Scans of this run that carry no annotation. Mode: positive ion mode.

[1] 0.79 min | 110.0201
98.5133; 999
89.5062; 827
110.0191; 696
108.5156; 358
87.0088; 355
99.5141; 297
91.9092; 192

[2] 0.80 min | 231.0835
231.0831; 999
230.1017; 274
231.5282; 79

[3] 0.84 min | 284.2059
239.1474; 999
164.9194; 270
224.8809; 147
239.1180; 120
228.1198; 116

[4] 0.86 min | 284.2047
239.1492; 999
243.2386; 114
153.1278; 113
199.2003; 110
267.1824; 98
133.0818; 94
195.1205; 76
224.9556; 76

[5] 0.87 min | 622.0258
622.0292; 999
269.9391; 140
413.9747; 113
477.9860; 103
331.9599; 100
540.0068; 100
349.9702; 95
206.9859; 89
289.9528; 85
558.0156; 85

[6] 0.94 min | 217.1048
217.1063; 999
176.9817; 123
91.0500; 44

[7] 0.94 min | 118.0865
118.0856; 999

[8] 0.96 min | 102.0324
90.5247; 999

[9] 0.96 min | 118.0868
118.0857; 999
117.9598; 105

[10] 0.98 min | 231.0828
231.0828; 999
231.1672; 177
231.3287; 42
231.4725; 40

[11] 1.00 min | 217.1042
217.1045; 999
112.0760; 222
182.9909; 154

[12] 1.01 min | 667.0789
622.0339; 999
645.1431; 122
626.4899; 100
228.1108; 99
316.8072; 95
416.9510; 93
540.0075; 93
250.9280; 92
269.9417; 89
623.0294; 89

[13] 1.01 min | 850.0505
808.0008; 999
850.0568; 580
809.0018; 236
231.0820; 208
544.9838; 208
175.9906; 205
472.9093; 191
675.9738; 180
516.8925; 158
352.8801; 147

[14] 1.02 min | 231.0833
231.0832; 999
230.1471; 148
231.1147; 98
231.1443; 88

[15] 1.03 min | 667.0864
622.0216; 999
623.0259; 286
228.1222; 199
474.8921; 181
217.0875; 167
540.0861; 166
637.7485; 143
202.9582; 139
373.9623; 137
477.9962; 124

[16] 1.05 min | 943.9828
228.1228; 999
637.6550; 605
292.8648; 577
598.7161; 550
590.6816; 449
494.9999; 440
811.6522; 330
846.0773; 183

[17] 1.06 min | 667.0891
622.0292; 999
499.8068; 278
228.1407; 270
623.0560; 257
623.0248; 239
622.0989; 231
487.7830; 199
468.9407; 178
624.0131; 176
353.9516; 168

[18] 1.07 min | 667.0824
622.0350; 999
623.0399; 183
155.1388; 143
164.9705; 126
373.9510; 121
540.0392; 120
455.9779; 117
625.0078; 103
424.9874; 90
539.9922; 87

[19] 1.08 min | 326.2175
326.2193; 999
248.1240; 183
247.1154; 148
267.2641; 148
298.9388; 126
281.1947; 114
288.9614; 80
292.1630; 50

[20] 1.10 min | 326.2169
132.1015; 999
326.2184; 530
191.0504; 478
200.8584; 436
175.1303; 298
185.0080; 298
280.0946; 246
301.0162; 170
307.0873; 156
283.1687; 133

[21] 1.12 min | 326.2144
176.1345; 999
95.0881; 725
213.1595; 413
300.9702; 388
310.1917; 388
267.2702; 333
314.0273; 328
282.1995; 268
169.1939; 258
175.0710; 139

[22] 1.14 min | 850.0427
808.0132; 999
850.0497; 493
809.0103; 297
319.9589; 227
228.1173; 185
583.9808; 167
735.2300; 164
543.9682; 159
745.0493; 141
451.9618; 138

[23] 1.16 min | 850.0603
808.0015; 999
850.0656; 472
809.0107; 318
623.8339; 263
765.1025; 257
299.9278; 170
228.1268; 112
503.9835; 106
808.2741; 67
579.6765; 45

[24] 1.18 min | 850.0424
807.9939; 999
850.0416; 341
792.8314; 222
228.1245; 203
227.9149; 192
551.5018; 155
675.9803; 155
117.0391; 153
524.9510; 149
511.7478; 140

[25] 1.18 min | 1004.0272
943.9954; 999
944.9908; 193
854.5814; 144
580.9026; 129
554.9882; 120
858.2885; 113

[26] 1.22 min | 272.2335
227.1734; 999
215.0892; 151
255.1542; 138

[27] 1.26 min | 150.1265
150.1298; 999
132.0026; 581
110.0114; 297
113.0589; 291
84.9608; 233

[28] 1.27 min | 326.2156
326.2185; 999
220.1511; 148
132.0978; 106
176.1320; 102
305.0788; 99
222.9010; 86
208.0947; 80
196.0166; 75
238.1556; 75
221.1776; 71

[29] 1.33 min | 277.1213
234.1375; 999
275.1104; 979
259.1070; 406

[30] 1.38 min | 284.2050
239.1508; 999
284.2087; 722
153.0272; 421
223.8793; 347
239.2032; 310
267.1609; 277
121.0258; 227
252.0917; 227
240.1623; 206
224.8694; 153

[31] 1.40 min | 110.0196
110.0229; 999
99.0117; 818
98.0195; 653
98.9670; 244

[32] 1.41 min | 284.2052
239.1508; 999
284.2073; 217
240.1495; 146
228.1181; 99
282.2794; 99
109.0977; 91
226.7931; 50

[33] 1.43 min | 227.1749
227.1786; 999
186.9510; 188
191.1755; 53

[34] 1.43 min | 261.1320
261.1357; 999
137.0910; 181
203.1792; 150
233.0934; 83
259.2379; 77
259.1192; 73

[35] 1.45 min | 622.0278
622.0309; 999
477.9773; 129
539.9982; 111
558.0253; 75
274.9241; 61
413.9763; 61
411.9698; 56
336.1390; 56
254.9203; 54
269.9330; 45

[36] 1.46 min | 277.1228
277.1229; 999
233.1412; 204
109.0981; 179
234.1323; 144
91.0571; 115
259.1033; 75

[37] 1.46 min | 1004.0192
944.0001; 999
944.9904; 235
500.9109; 187
1002.0040; 168
301.1826; 163
484.9140; 152
584.7010; 118
689.6298; 102
565.7487; 94
943.0513; 91

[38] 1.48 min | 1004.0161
943.9963; 999
785.7504; 178
80.9490; 173
256.1129; 159
518.9214; 137
653.7393; 137
944.9766; 115
892.4995; 107
659.0956; 90
929.8223; 85

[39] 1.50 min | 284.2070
239.1479; 999
284.2099; 403
201.1809; 199
241.1583; 199
200.2439; 165
282.1866; 158
239.1133; 117
151.9072; 105
267.1647; 94
224.8763; 78

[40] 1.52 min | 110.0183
96.0089; 999
89.5055; 866
96.9955; 408

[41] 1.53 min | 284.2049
239.1444; 999
240.1504; 514
284.2052; 388
266.1602; 303
85.1108; 162
227.0335; 122
248.2427; 122
276.8141; 109
241.9183; 86

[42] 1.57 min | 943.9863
943.9889; 999
624.6358; 256
768.8264; 208
409.8523; 156
834.9598; 91
579.4676; 71
672.9773; 68
576.4212; 65
581.1182; 58
902.8987; 55

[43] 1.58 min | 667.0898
622.0235; 999
623.0313; 326
606.0076; 217
624.0368; 188
225.9185; 173
396.9529; 166
352.9355; 149
369.9637; 94
475.9810; 85
630.8036; 83

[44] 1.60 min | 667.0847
622.0308; 999
558.0245; 167
270.9437; 164
255.9657; 147
251.9566; 129
206.9731; 123
293.1761; 123
622.2291; 108
623.0283; 108
542.0092; 101

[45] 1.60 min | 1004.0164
943.9927; 999
228.1238; 178
945.9935; 149
525.9453; 118
796.0364; 118
700.0795; 116
876.3970; 113
858.7359; 103
944.9908; 100

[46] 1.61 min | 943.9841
943.9919; 999
881.4703; 130
659.8841; 111
734.7119; 101
821.6376; 93
705.8601; 58
842.0634; 56
493.7643; 45
246.0916; 35
779.7697; 21

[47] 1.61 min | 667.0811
622.0291; 999
623.0295; 218
267.9360; 184
331.9495; 169
623.0796; 160
622.0776; 140
396.9463; 123
476.0223; 120
415.9737; 118
317.2024; 110

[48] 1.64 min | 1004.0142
944.0007; 999
944.9805; 368
915.5935; 282
213.0145; 221
920.9480; 176
922.0174; 141
619.9687; 139
508.9749; 115
952.1785; 91
932.2119; 85

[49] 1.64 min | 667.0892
622.0288; 999
623.0289; 132
630.1081; 113
519.1622; 110
540.0170; 104
188.0099; 99
367.9954; 99
411.9804; 88
413.9781; 82
624.0209; 74

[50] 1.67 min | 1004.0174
943.9847; 999
544.9589; 154
821.1284; 152
602.7267; 116
946.0021; 107
941.7031; 97
842.0307; 94
662.6154; 92
767.1135; 86
533.6472; 81

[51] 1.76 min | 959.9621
959.9678; 999
957.9456; 306
718.7817; 273
831.1715; 258
762.0078; 236
355.9215; 232
922.0109; 217
950.6299; 195
541.7573; 125
739.5127; 92

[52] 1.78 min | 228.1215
228.1207; 999
96.9629; 322

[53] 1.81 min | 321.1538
321.1498; 999
303.1477; 712
259.2373; 252
286.0129; 249
319.1233; 230
319.3340; 176
231.0526; 135

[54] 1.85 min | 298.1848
253.1337; 999
298.1819; 863
207.1257; 386
283.1735; 299
219.1203; 268
235.1159; 243
253.2036; 156
258.1574; 156
269.1680; 134
237.1359; 119

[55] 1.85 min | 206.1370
188.1311; 999
102.0570; 677
170.1137; 677
202.0359; 369
116.1089; 365
145.9300; 308

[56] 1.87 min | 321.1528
303.1412; 999
277.0879; 588
231.0550; 402
304.1448; 327
319.1868; 261
303.7343; 53

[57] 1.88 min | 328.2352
283.1687; 999
328.2309; 871
284.1801; 491
283.2164; 334
273.1364; 314
247.1255; 285
239.1717; 256
267.0242; 219
284.8786; 198
248.1202; 186

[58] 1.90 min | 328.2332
283.1729; 999
247.1206; 506
284.1736; 339
309.0193; 268
134.0448; 252
283.1358; 249
326.2115; 227
182.0290; 208
267.2795; 200
221.1436; 194

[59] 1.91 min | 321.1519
321.1544; 999
303.1447; 649
305.1233; 105
277.1047; 101
319.1440; 101
171.0801; 89
303.3148; 89
319.3225; 58
274.0967; 44

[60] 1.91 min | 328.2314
283.1759; 999
328.2314; 563
284.1830; 155
98.1035; 147
283.1444; 92
325.9748; 80
286.0331; 73
247.1188; 70
233.0395; 68
326.2086; 54

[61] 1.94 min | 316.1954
175.0968; 999
263.1504; 997
316.1998; 506
281.1610; 243
157.0894; 189
264.1375; 156
133.0865; 148
265.1447; 148
232.9282; 146
298.1776; 146

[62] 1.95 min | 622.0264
622.0293; 999
309.9540; 108
558.0081; 64
539.9966; 64
246.9373; 63
265.9449; 61
395.9658; 55
540.0337; 53
533.9532; 50
182.0792; 48

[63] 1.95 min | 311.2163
266.1631; 999
292.1857; 319
141.1669; 272
101.0615; 194
267.1606; 182
116.0714; 180
239.1477; 155
248.1438; 155
239.1654; 145
296.1761; 120

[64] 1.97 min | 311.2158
266.1618; 999
204.1278; 141
116.0720; 123
292.1737; 99
160.1074; 97
169.0443; 68
101.0579; 67
251.1693; 65
259.1266; 65
132.1012; 61

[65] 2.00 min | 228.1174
228.1189; 999
141.9635; 172
115.9983; 134
170.0782; 125
186.9554; 108

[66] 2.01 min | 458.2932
458.2996; 999
176.1277; 180
394.2198; 93
256.1229; 86
220.1602; 83
334.2327; 72
308.1576; 66
264.1812; 60
316.0413; 59
250.1029; 57

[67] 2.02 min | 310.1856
310.1813; 999
160.0973; 777
282.1952; 319
89.0602; 272
151.0929; 244
290.8896; 191
301.0791; 187
106.0229; 180
116.1243; 170
143.9946; 162

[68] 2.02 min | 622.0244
229.9175; 999
346.0568; 703
290.9245; 675
540.0116; 613
403.9362; 606
227.9355; 592
351.9684; 579
548.1151; 558
415.9698; 530
418.0942; 524

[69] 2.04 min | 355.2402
310.1831; 999
248.1519; 246
311.1880; 196
116.0769; 172
176.1140; 137
176.8830; 121
204.1227; 114
336.2021; 112
160.0947; 110
292.1914; 104

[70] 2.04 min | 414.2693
414.2749; 999
394.2431; 132
412.2512; 116
352.2327; 89
264.1907; 81
308.2051; 69
371.1034; 61
308.1852; 59
395.2447; 56
195.1327; 50

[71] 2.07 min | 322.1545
303.1407; 999
322.1559; 516
304.1422; 151
305.1468; 115
174.1163; 110
137.0664; 48
306.1888; 48
154.0454; 44
197.1272; 43
304.6768; 42

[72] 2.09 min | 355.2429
310.1895; 999
204.1252; 587
282.1891; 561
160.0991; 394
336.2140; 275
248.1505; 266
310.1510; 215
270.9788; 160
292.1719; 151
133.0916; 144

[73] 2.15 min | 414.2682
414.2703; 999
220.1553; 102
264.1820; 85
352.2357; 20
132.0964; 15
411.9231; 12
308.2126; 12
133.1055; 11
335.2186; 10
377.1863; 9

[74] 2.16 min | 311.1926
309.1651; 999
288.0356; 808
217.1024; 639
205.1266; 628
287.9929; 561
239.1417; 426
177.1171; 348

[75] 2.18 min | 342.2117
297.1552; 999
342.2118; 793
177.1140; 197
219.1284; 129
279.1425; 120
175.0954; 114
130.0786; 109
235.1176; 108
239.1468; 108
164.0762; 104

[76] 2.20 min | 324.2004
86.0593; 999
306.1964; 863
262.1710; 755
173.1287; 711
319.0369; 559
322.1512; 478
174.1097; 472
227.1388; 472
300.0028; 386
115.0735; 337

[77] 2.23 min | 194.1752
191.9643; 999
194.1731; 479

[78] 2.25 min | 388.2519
386.2390; 999
219.1205; 495
308.1823; 393
371.2597; 393
132.0857; 338
133.0920; 335
120.0702; 255
174.1279; 255
142.0832; 243
341.1792; 234

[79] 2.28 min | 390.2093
390.2149; 999
371.1949; 135
371.2238; 99
171.0817; 92
221.1313; 75
226.0423; 71
328.1711; 63
175.0943; 56
362.1918; 56
222.9018; 49

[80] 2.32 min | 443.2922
398.2410; 999
160.0984; 201
204.1229; 197
292.1713; 176
399.2427; 160
248.1516; 115
380.2383; 78
264.1808; 73
398.2000; 69
293.1880; 59

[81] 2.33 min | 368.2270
174.1147; 999
262.1662; 702
219.1404; 694
218.1412; 528
306.1896; 392
324.2013; 374
354.2129; 323
248.1508; 225
350.2298; 210
266.0522; 200

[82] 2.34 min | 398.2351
398.2398; 999
204.1205; 755
248.1493; 686
354.2102; 409
380.2263; 329
160.0962; 185
370.2501; 177
264.1854; 153
326.2173; 144
249.1550; 136

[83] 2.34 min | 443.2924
398.2406; 999
204.1242; 521
292.1809; 230
346.1476; 185
380.2251; 170
116.0589; 151
398.1702; 142
370.2363; 135
204.0855; 130
385.2076; 127

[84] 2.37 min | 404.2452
385.2055; 999
351.1992; 839
175.0954; 652
404.2469; 574
402.2254; 385
133.0841; 347
352.2067; 286
245.1459; 280
386.2041; 280
369.2198; 261

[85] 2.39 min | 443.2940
398.2381; 999
204.1236; 172
399.2394; 168
248.1488; 164
292.1743; 156
370.2469; 155
428.2524; 110
336.1992; 89
160.0953; 85
380.2249; 83

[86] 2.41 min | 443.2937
398.2401; 999
204.1226; 299
248.1473; 274
380.2270; 226
399.2398; 126
292.1721; 123
116.0697; 82
370.2394; 78
161.0973; 67
336.2045; 59

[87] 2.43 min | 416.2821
416.2839; 999
371.2274; 390
398.2378; 146
372.2309; 84
133.0834; 65
204.1220; 43
292.1753; 39
221.1376; 36
248.1501; 35
177.1078; 27

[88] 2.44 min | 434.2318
434.2381; 999
228.1207; 106
229.1220; 66
179.1073; 42
415.2192; 41
87.0449; 38
217.1003; 38
387.2100; 37
228.1652; 34
432.2761; 34

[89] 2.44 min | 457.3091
412.2570; 999
442.2683; 556
262.1632; 414
174.1107; 413
306.1973; 409
218.1416; 374
160.0928; 291
412.2200; 259
424.2590; 189
409.1745; 186

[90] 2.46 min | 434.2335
434.2320; 999
228.1202; 143
415.2224; 42
432.2233; 36
324.6625; 32
328.1706; 27
321.1246; 23
260.1238; 22
221.1360; 21
261.1290; 21

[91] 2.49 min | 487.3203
442.2671; 999
443.2707; 253
248.1507; 191
204.1208; 147
292.1739; 108
160.0957; 103
336.2045; 76
205.1230; 75
424.2460; 74
414.2762; 55

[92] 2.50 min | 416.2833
416.2854; 999
371.2295; 549
398.2394; 157
133.0858; 100
372.2352; 100
177.1131; 97
178.1151; 24

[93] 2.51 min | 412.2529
262.1636; 999
398.2358; 756
218.1351; 649
306.1920; 492
370.2387; 307
263.1681; 244
219.1465; 170
264.1790; 102
157.1017; 95
396.1997; 84

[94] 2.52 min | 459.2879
442.2698; 999
443.2740; 309
204.1253; 277
248.1513; 165
292.1774; 154
336.2041; 140
424.2583; 124
160.0997; 103
380.2290; 77
414.2697; 73

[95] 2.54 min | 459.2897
442.2675; 999
204.1222; 228
424.2574; 157
248.1502; 156
443.2664; 148
292.1760; 120
336.2018; 108
160.0951; 78
414.2749; 53
444.2708; 48

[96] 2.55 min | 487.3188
442.2663; 999
248.1481; 211
204.1245; 200
292.1770; 187
443.2758; 183
472.2731; 116
336.2019; 102
264.1814; 56
414.2836; 56
220.1599; 55

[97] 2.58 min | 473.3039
456.2821; 999
218.1375; 502
262.1627; 323
350.2228; 315
174.1125; 279
394.2469; 259
438.2742; 165
306.1916; 149
429.2283; 143
457.2856; 138

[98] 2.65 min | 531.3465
486.2932; 999
336.2047; 276
292.1756; 241
487.2952; 241
516.3028; 199
248.1495; 169
380.2220; 97
204.1230; 85
517.3024; 50
190.1100; 48

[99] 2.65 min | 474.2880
474.2883; 999
456.2817; 282
429.2279; 125
430.2393; 87
458.2569; 87
133.0782; 75
191.0914; 68
163.0983; 46
137.0706; 46
251.1394; 46

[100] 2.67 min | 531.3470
486.2920; 999
516.3007; 669
336.2016; 292
292.1878; 218
487.2930; 166
426.2744; 162
497.2721; 145
410.2473; 143
517.3066; 140
292.1650; 134

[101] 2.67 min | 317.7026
176.1243; 999
132.1042; 799
164.9222; 733
265.1834; 724
177.1106; 716
308.2055; 699
169.0646; 641
264.1826; 608
311.9719; 591
89.0458; 575

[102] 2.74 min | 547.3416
530.3156; 999
336.2020; 339
531.3176; 304
292.1771; 217
380.2290; 195
248.1498; 165
204.1241; 125
424.2539; 80
502.3226; 63
532.3243; 61

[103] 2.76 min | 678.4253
678.4279; 999
633.3853; 110
177.1111; 105
404.1342; 98
424.2341; 86
477.0451; 86
489.0270; 86
378.1707; 75
249.0387; 74
442.2055; 67

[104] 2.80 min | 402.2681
385.2451; 999
400.2652; 632
402.2661; 551
400.2965; 508
289.1001; 458
235.1484; 404
386.2400; 361
103.0771; 324
221.1507; 321
177.1062; 311

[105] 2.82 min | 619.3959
574.3431; 999
575.3451; 274
336.2025; 252
380.2268; 241
292.1739; 156
248.1509; 128
424.2522; 100
604.3536; 97
204.1233; 78
576.3409; 75

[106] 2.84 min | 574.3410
574.3434; 999
336.2018; 631
380.2253; 583
424.2646; 275
530.3347; 266
248.1487; 186
204.1222; 172
382.4152; 169
292.1733; 164
546.3630; 130

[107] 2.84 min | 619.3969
574.3439; 999
292.1761; 310
336.2010; 303
575.3430; 301
424.2551; 225
477.9914; 201
380.2235; 193
604.3358; 187
546.3433; 165
264.1722; 143

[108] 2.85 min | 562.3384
562.3427; 999
544.3393; 160
355.1610; 111
548.3286; 109
517.2920; 94
544.2761; 91
547.3312; 90
543.1846; 88
560.3552; 80
545.3527; 69

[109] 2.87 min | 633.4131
618.3713; 999
588.3611; 697
394.2462; 314
350.2173; 304
306.1905; 286
292.1760; 229
619.3777; 229
248.1493; 228
438.2707; 186
424.2564; 179

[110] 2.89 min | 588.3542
350.2177; 999
306.1926; 799
394.2477; 565
585.2924; 390
586.2888; 234
133.0866; 229
262.1693; 208
574.3505; 174
351.2214; 168
547.3365; 157

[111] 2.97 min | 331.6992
248.1489; 999
89.0608; 698
292.1746; 649
204.1263; 511
133.0850; 489
89.0931; 411
160.0949; 364
132.0999; 328
290.1724; 270
231.1640; 268

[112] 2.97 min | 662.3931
662.3942; 999
380.2255; 418
336.1996; 221
292.1728; 197
424.2542; 137
248.1505; 125
468.2723; 117
512.2953; 108
634.3934; 107
352.2396; 79

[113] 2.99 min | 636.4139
636.4117; 999
133.0912; 156
591.3570; 79
618.3618; 78
349.1810; 71
620.4135; 65
352.2451; 51
573.0323; 49
391.2021; 44
131.0686; 44

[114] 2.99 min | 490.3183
490.3162; 999
473.2945; 598
133.0829; 323
428.8098; 262
312.6837; 257
488.3547; 255
147.0952; 240
455.9436; 230
208.0872; 220
103.0697; 217

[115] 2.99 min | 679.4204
662.4003; 999
351.2260; 362
677.4222; 330
350.2196; 297
424.2554; 290
394.2390; 283
306.1931; 215
483.3042; 212
438.2781; 202
262.1638; 201

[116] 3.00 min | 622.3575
622.3630; 999
605.3364; 339
267.9335; 135
103.0420; 118
540.0015; 113
177.1129; 99
416.0004; 96
382.2225; 95
434.1016; 91
385.2405; 90

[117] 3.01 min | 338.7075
306.1887; 999
133.0881; 470
89.0601; 365
177.1178; 319
329.1872; 305
307.1992; 289
337.1690; 280
156.1008; 261
112.0723; 222
218.1395; 191

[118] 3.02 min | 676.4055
394.2435; 999
438.2667; 928
350.2174; 791
676.4100; 562
673.3391; 364
674.3389; 347
306.1869; 282
262.1687; 263
482.3013; 235
662.3999; 177

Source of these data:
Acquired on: maXis
Run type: blank
Dataset: skin swabs
Accession: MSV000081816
